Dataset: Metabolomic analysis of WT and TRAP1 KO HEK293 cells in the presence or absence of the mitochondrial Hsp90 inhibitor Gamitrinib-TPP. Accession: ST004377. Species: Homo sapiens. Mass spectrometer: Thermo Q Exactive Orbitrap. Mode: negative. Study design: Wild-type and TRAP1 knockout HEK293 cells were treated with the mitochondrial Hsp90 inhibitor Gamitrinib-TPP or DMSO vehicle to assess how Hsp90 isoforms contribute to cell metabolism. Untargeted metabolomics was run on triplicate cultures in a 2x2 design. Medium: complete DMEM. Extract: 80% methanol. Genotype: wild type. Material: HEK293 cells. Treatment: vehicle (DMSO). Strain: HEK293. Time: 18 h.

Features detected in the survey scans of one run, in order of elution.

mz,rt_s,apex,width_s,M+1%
154.995,675,3.3e4,28,-
212.062,675,3.1e4,11,-
194.906,676,3.8e5,19,-
94.981,676,3.7e5,25,-
192.088,676,1.8e5,14,-
174.955,676,9.5e4,20,-
279.997,676,8.4e4,10,-
284.099,676,8.2e4,14,-
272.884,676,6.6e4,10,-
269.942,676,5.9e4,11,-
686.108,676,4.8e4,11,-
131.091,676,4.5e4,42,-
71.014,676,3.6e4,23,-
164.036,676,3.0e4,31,-
410.043,678,3.3e5,10,16
173.958,678,1.5e5,27,-
473.163,678,1.2e5,10,-
154.948,678,1.2e5,20,-
318.081,678,1.2e5,10,-
150.002,678,8.6e4,45,-
223.020,678,8.6e4,17,-
195.906,678,6.1e4,16,-
181.010,678,4.3e4,11,-
488.021,678,4.2e4,5,-
309.110,678,4.1e4,14,-
104.039,678,3.3e4,9,-
233.979,678,3.2e4,15,-
128.040,678,3.2e4,11,-
158.989,678,2.9e4,11,-
664.124,679,3.4e5,14,23
131.083,679,2.4e5,14,-
159.066,679,2.0e5,39,-
386.017,679,6.3e4,7,-
185.082,679,4.9e4,38,-
197.056,679,4.4e4,14,-
440.054,679,3.9e4,5,-
364.036,679,3.6e4,6,-
565.146,679,3.4e4,5,-
254.961,679,3.3e4,12,-
265.148,679,2.9e4,26,-
346.056,680,4.3e5,13,13
377.002,680,8.4e4,10,-
144.111,680,6.4e4,212,-
503.174,680,4.5e4,5,-
395.013,680,4.5e4,25,-
292.017,680,4.1e4,11,-
99.028,680,2.7e4,9,-
299.074,681,9.2e4,16,-
287.102,681,8.3e4,12,-
419.144,681,7.0e4,7,-
350.041,681,5.6e4,8,-
406.086,681,5.5e4,10,-
657.131,681,4.5e4,7,-
136.015,681,4.4e4,32,-
410.062,681,4.2e4,10,-
222.099,681,4.0e4,10,-
431.091,681,3.3e4,10,-
236.992,681,3.3e4,18,-
283.029,681,2.9e4,7,-
174.947,681,2.9e4,16,-
283.264,683,2.4e5,280,21
143.071,683,2.2e5,496,-
299.025,683,1.9e5,13,-
78.959,683,1.8e5,5,-
114.056,683,1.7e5,280,-
241.012,683,1.3e5,17,-
187.061,683,1.0e5,26,-
178.973,683,9.2e4,12,-
88.988,683,8.3e4,11,-
200.023,683,4.8e4,11,-
114.936,683,4.8e4,47,-
311.100,683,3.4e4,6,-
176.039,683,2.7e4,6,-
155.021,683,2.7e4,20,-
205.072,684,3.9e5,25,-
304.061,684,2.3e5,13,15
324.083,684,2.2e5,14,-
338.067,684,9.8e4,13,-
157.026,684,8.4e4,61,-
116.043,684,5.9e4,38,-
141.011,684,4.1e4,26,-
142.015,684,4.1e4,33,-
173.057,684,4.0e4,33,-
136.052,684,3.8e4,30,-
168.031,684,3.5e4,38,-
340.057,684,3.5e4,7,-
228.018,684,3.2e4,12,-
331.072,684,3.0e4,12,-
219.176,684,3.0e4,10,-
272.089,685,3.1e5,15,13
76.521,685,1.6e5,12,-
135.045,685,1.3e5,6,-
341.109,685,1.0e5,22,-
129.092,685,9.1e4,268,-
344.033,685,8.0e4,13,-
154.051,685,6.3e4,43,-
818.222,685,6.2e4,10,-
298.028,685,5.7e4,8,-
143.021,685,5.4e4,31,-
254.078,685,5.2e4,9,-
